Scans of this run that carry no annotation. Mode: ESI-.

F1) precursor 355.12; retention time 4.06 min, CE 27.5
193.13 5
236.99 29
240.17 3
267.22 4
311.19 100

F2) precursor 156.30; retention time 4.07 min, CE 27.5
123.01 1
156.16 100

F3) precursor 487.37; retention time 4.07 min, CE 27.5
167.08 48
323.12 24
324.38 100
359.27 41
381.01 23
442.30 39
443.33 23
468.47 28
469.41 83
470.32 33

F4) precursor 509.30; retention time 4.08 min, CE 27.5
389.43 46
390.33 9
464.39 2
465.29 2
473.31 12
491.20 100
492.24 28

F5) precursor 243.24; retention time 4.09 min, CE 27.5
78.95 100
181.30 5
198.09 7
199.05 13
211.09 3
213.16 17
215.19 2
225.20 16
226.27 3
227.02 4

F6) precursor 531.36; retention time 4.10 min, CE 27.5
513.20 100
514.36 27

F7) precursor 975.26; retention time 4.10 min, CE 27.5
487.36 100
567.29 35

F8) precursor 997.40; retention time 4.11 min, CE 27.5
509.25 26
589.19 100
590.24 3

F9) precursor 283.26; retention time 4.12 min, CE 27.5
221.16 100
222.19 15
265.16 69
266.12 11

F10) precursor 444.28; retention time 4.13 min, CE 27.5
146.06 7
181.06 8
225.04 15
314.23 28
315.22 9
400.20 100
401.32 24
425.66 15
426.26 24
427.31 8

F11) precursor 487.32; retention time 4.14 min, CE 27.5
289.27 33
323.21 34
324.20 100
359.21 34
414.97 25
442.29 61
444.05 75
468.21 58
469.15 89
470.38 99

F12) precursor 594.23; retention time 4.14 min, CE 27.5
496.29 59
497.35 17
514.38 38
515.29 9
576.31 100
577.28 29

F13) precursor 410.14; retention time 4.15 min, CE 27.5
128.01 19
281.15 92
282.24 8
305.34 3
366.06 16
392.20 100
393.24 16

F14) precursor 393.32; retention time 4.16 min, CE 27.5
313.25 100
314.27 22

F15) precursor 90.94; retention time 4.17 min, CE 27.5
59.02 8
71.00 5
88.96 3
90.89 100

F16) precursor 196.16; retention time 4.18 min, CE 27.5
96.88 100
98.88 5
150.93 5
153.20 5
154.10 3
165.01 16
176.98 5
177.69 4
179.16 7
180.08 3

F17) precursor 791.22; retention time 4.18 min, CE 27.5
766.75 100
770.75 4
776.63 46

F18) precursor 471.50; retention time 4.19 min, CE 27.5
339.24 11
352.26 41
353.35 12
356.34 29
396.23 100
397.39 20
409.35 55
410.31 13
427.38 55
453.23 38

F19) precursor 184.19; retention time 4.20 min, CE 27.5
88.83 57
96.89 21
100.99 10
123.19 8
138.98 100
140.11 9
141.02 39
165.04 44
166.22 15
167.09 15

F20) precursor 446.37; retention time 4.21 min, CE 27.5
127.94 30
146.07 8
273.23 23
274.27 6
317.14 14
384.39 6
402.30 45
403.32 14
428.20 100
429.23 31

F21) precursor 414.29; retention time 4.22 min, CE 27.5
321.34 16
338.07 14
339.33 81
340.33 19
352.26 85
353.38 16
355.02 40
370.32 55
396.33 100
397.32 32

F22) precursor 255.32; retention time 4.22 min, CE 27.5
171.14 15
183.50 19
210.35 11
211.13 36
212.29 11
214.02 10
226.79 19
236.91 100
237.90 19
255.23 97

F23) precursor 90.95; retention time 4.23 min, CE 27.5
59.01 4
70.95 8
88.89 4
91.05 100

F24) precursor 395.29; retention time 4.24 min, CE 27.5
324.39 19
333.11 18
335.37 21
350.23 60
351.15 28
352.19 24
367.26 19
375.63 25
377.28 100
378.35 20

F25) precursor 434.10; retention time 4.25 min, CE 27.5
390.14 100

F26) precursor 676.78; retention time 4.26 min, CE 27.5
646.13 4
651.97 30
655.98 5
656.66 4
661.98 100
662.94 6

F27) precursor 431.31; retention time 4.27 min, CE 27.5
159.95 100
160.96 11
244.09 5
288.17 10
304.19 32
305.31 4
387.17 5
388.11 3
391.22 4
412.79 4

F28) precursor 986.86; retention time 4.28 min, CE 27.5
934.80 19
940.74 24
949.85 72
950.64 16
955.77 19
962.71 19
964.76 94
965.64 23
971.81 100
972.63 31

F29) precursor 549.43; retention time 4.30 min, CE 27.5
386.14 2
415.36 3
463.40 100
464.37 22
487.34 66
488.36 16
505.16 4
506.34 4
531.35 45
532.37 12

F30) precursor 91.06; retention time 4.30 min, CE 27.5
58.88 4
70.77 8
88.88 3
90.89 100

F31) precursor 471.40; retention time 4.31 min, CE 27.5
352.40 24
356.33 25
396.33 100
397.30 22
409.25 50
410.36 13
414.31 11
427.35 42
428.44 17
453.37 55

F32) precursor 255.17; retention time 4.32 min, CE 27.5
111.15 18
126.05 100
197.06 22
211.11 43
226.15 20
236.14 32
237.12 43
237.98 18
239.17 25
255.33 66

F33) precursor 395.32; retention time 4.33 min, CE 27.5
154.24 21
200.07 22
265.50 36
292.27 22
332.44 22
351.22 80
352.20 40
376.15 46
377.03 100
378.09 44

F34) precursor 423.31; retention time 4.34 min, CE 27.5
167.10 29
176.19 17
334.13 22
335.27 18
378.04 26
379.18 23
380.26 39
390.35 18
404.99 100
406.13 21

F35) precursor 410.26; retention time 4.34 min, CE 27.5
127.93 41
154.00 11
252.03 8
281.12 100
282.22 13
365.17 7
366.19 17
367.27 5
392.23 10
393.07 3

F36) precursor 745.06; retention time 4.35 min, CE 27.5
697.19 2
700.13 2
703.64 7
709.79 5
735.12 100

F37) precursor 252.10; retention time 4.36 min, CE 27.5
98.02 3
126.07 100
126.94 8
206.74 3
207.74 3
233.17 5
234.00 4
235.22 3

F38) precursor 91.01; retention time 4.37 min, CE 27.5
58.97 5
70.98 9
89.01 4
90.97 100

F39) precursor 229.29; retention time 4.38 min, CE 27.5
111.09 100
112.10 5
154.91 7
167.09 2
172.80 2
184.75 5
188.95 17

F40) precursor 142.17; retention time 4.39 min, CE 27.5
58.07 1
70.94 1
98.12 1
101.00 1
112.90 1
123.11 1
125.01 1
127.14 4
133.54 2
142.09 100

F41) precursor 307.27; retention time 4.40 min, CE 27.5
233.25 5
245.14 4
257.07 4
259.21 100
260.23 19
261.13 91
262.19 20
263.00 4
279.04 9
289.06 4

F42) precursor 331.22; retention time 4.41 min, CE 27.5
162.05 47
189.08 5
243.22 31
244.29 5
269.19 63
270.23 8
287.19 100
288.19 16
313.14 40
314.05 5

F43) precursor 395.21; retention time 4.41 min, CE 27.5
222.91 28
251.17 32
350.33 59
351.38 100
354.14 47
360.32 26
362.17 36
363.15 36
376.35 59
377.18 46

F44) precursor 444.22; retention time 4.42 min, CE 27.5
127.99 65
146.08 85
271.13 51
314.29 26
315.26 74
400.26 68
401.32 20
425.62 39
426.25 100
427.28 90

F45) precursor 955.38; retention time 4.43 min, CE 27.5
922.75 6
925.73 2
928.99 19
931.49 12
932.12 11
933.81 10
934.51 13
937.23 28
937.95 100
940.26 15

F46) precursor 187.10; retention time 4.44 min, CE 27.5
58.91 100
125.00 9
126.97 4
141.00 3
141.98 4
143.05 6
154.97 3
169.04 13
170.12 3
187.16 3

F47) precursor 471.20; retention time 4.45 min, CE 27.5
154.02 73
353.27 32
375.47 34
384.62 59
411.94 56
426.40 98
427.24 83
452.15 100
453.33 95
454.09 57

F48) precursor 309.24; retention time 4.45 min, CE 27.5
247.18 100
248.19 16
265.13 5
291.21 57
292.28 9

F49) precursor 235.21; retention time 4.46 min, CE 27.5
78.98 55
165.15 7
190.10 14
191.13 32
191.99 6
194.97 11
204.00 8
206.12 12
216.97 10
220.08 100

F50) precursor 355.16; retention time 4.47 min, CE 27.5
161.97 11
193.11 6
237.04 3
311.12 100

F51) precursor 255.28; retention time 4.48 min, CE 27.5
147.07 39
196.10 27
210.08 82
211.12 100
212.17 52
222.25 25
224.63 22
227.13 40
237.09 78
255.30 71

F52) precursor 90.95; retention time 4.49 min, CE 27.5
59.08 3
70.87 6
88.89 2
91.05 100

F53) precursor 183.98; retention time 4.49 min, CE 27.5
68.84 9
89.07 67
100.97 13
124.97 11
132.93 10
138.95 100
140.03 14
151.82 11
164.99 41
166.06 19

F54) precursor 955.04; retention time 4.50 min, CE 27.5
919.36 2
924.82 3
925.46 3
928.75 30
931.24 9
932.04 4
933.73 8
937.43 100
938.57 3
940.10 6

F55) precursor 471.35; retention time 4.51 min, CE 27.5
194.91 7
307.34 3
379.02 8
396.37 9
408.22 4
426.20 5
427.02 13
452.21 14
453.45 100
454.39 15

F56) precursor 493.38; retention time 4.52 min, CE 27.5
373.32 53
374.32 10
448.23 4
449.20 8
450.33 4
457.27 13
458.27 4
461.43 2
475.17 100
476.17 30

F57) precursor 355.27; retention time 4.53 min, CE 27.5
281.09 19
283.12 18
305.16 20
307.15 64
308.08 17
309.18 73
310.33 22
311.25 100
312.14 21
337.18 58

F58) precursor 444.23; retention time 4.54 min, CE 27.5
128.01 31
146.05 50
225.05 15
271.14 23
314.17 35
315.16 29
400.14 80
401.30 18
426.26 100
427.32 28

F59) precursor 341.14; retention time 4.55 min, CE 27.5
223.13 100
241.27 5
249.99 2
267.19 3
297.08 16
298.24 15
323.17 4

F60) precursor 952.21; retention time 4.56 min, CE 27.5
919.01 3
920.23 2
929.13 3
930.02 100
931.33 2
936.45 4

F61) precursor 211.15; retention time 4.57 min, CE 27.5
148.10 3
153.99 100
167.04 45

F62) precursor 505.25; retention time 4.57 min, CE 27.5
400.92 10
403.30 100
404.38 10
443.39 25
444.28 3
461.03 5
462.16 2
473.20 5
486.38 2
487.31 2

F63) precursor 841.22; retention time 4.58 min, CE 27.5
474.16 41
674.30 90
768.82 51
773.00 67
779.23 61
796.13 97
802.71 46
809.31 92
824.50 100
825.44 63

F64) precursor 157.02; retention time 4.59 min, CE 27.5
113.07 1
139.14 1
157.08 100

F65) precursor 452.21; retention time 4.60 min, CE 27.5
153.98 100
297.17 33
434.08 2

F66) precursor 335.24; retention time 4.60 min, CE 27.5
187.04 14
257.13 12
272.21 10
273.20 10
275.10 44
290.29 8
291.22 16
294.95 100
316.17 7
317.16 30

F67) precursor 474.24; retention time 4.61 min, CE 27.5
153.99 100
155.05 7
176.04 93
177.01 7
297.19 18
398.54 11
429.32 21
430.17 19
455.16 6
456.28 6

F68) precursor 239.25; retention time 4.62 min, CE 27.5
83.06 4
110.99 3
113.03 3
129.05 75
130.12 3
155.11 4
195.17 14
221.10 100
222.16 9
223.16 3

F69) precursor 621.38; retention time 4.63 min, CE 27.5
377.04 3
535.47 100
536.58 28
559.38 73
560.48 25
577.33 2
603.43 47
604.41 19

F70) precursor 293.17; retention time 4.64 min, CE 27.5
221.20 26
236.06 100

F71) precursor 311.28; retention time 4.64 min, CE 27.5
249.16 100
250.20 20
293.18 49
294.12 9

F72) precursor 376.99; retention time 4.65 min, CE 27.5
293.21 3
314.96 100
358.94 8

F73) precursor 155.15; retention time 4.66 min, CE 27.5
70.98 2
110.83 4
112.97 2
124.99 1
126.94 5
127.83 1
136.11 1
137.06 6
146.25 2
155.23 100

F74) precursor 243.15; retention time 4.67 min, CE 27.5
124.96 100
169.00 24

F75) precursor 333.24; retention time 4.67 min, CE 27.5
203.04 4
205.13 11
217.12 4
259.08 5
283.22 6
285.14 58
286.18 8
287.22 100
288.22 18
315.29 6

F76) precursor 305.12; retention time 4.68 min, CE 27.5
249.03 4
250.17 3
251.12 3
261.14 4
263.02 5
277.11 100
278.20 18

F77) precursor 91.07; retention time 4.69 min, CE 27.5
58.93 4
70.91 6
88.99 3
90.86 100

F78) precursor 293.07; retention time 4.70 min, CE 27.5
193.13 23
221.16 31
236.11 100
249.13 27
264.16 3

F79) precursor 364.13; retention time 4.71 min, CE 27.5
246.14 97
247.15 6
264.24 3
290.17 11
319.09 2
320.22 100
321.28 4

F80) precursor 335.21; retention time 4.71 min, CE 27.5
239.15 2
271.35 5
273.20 100
274.26 18
291.23 21
292.26 3
294.95 12
299.17 6
317.17 73
318.22 13

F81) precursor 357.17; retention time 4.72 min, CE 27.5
297.31 4
313.14 14
314.19 100
339.22 16
340.11 2

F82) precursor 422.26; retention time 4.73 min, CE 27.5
123.87 43
151.02 4
202.99 18
232.04 25
256.05 48
257.10 8
316.05 100
317.19 14
406.09 5
407.27 4

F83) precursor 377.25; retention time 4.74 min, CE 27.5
297.19 100
298.30 15
314.86 6
358.66 2
359.49 3
360.30 2

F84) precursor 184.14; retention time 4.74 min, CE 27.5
69.03 17
88.98 74
100.94 15
123.06 18
139.00 100
141.12 49
152.95 18
155.18 20
165.09 51
166.96 36

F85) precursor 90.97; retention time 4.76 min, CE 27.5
58.95 4
70.97 9
88.95 4
90.93 100

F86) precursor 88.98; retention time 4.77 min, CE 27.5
88.91 100

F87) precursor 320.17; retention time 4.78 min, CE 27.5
276.15 100
277.24 10

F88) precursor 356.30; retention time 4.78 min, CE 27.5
161.89 100
263.13 5
264.30 2
311.19 6
337.04 3
338.19 4
339.20 2

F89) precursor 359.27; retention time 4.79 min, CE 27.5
217.13 5
271.30 7
272.34 5
281.14 6
297.23 100
298.31 20
315.22 81
316.25 18
341.22 55
342.26 17

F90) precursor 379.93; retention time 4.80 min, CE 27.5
347.90 100

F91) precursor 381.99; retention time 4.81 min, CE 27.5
349.00 31
349.95 100

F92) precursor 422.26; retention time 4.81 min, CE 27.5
123.95 22
150.96 4
203.03 5
232.00 15
256.06 23
257.08 3
316.09 100
317.13 15
406.36 3
407.28 2

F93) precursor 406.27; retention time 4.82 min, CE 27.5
288.19 37
289.27 3
306.25 3
332.14 26
362.19 100
363.25 8

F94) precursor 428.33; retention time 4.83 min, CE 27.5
265.18 61
266.20 6
292.21 4
325.08 4
327.17 5
354.22 100
383.22 5
384.23 30
385.19 13
409.23 13

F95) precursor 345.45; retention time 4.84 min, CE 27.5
270.32 5
271.17 8
280.45 51
281.43 100
282.43 68
283.57 10
313.29 6
324.38 14
325.41 35
326.44 19

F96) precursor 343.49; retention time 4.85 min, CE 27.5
270.25 4
278.43 34
279.41 72
280.42 100
281.52 54
299.35 3
322.32 8
323.42 25
324.42 36
325.42 19

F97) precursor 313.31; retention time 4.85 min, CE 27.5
251.31 100
252.28 9
295.21 32
296.21 5

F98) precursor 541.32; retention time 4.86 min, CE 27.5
361.25 4
379.18 100
380.22 13
421.17 4
497.10 3
524.44 2

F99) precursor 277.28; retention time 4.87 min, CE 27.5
205.09 47
206.17 7
221.16 7
233.11 100
234.16 15

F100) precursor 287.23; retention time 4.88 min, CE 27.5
143.13 2
155.14 3
171.09 6
243.01 4
249.25 2
251.15 9
267.20 7
269.13 100
270.18 20
283.24 2

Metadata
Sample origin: Rattus norvegicus
Mass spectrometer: Thermo Q Exactive Orbitrap
Method: negative mode, reversed phase C18-PFP
Material: brain tissue
Sample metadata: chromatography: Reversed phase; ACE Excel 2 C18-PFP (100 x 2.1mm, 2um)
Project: Cocaine administration and withdrawal
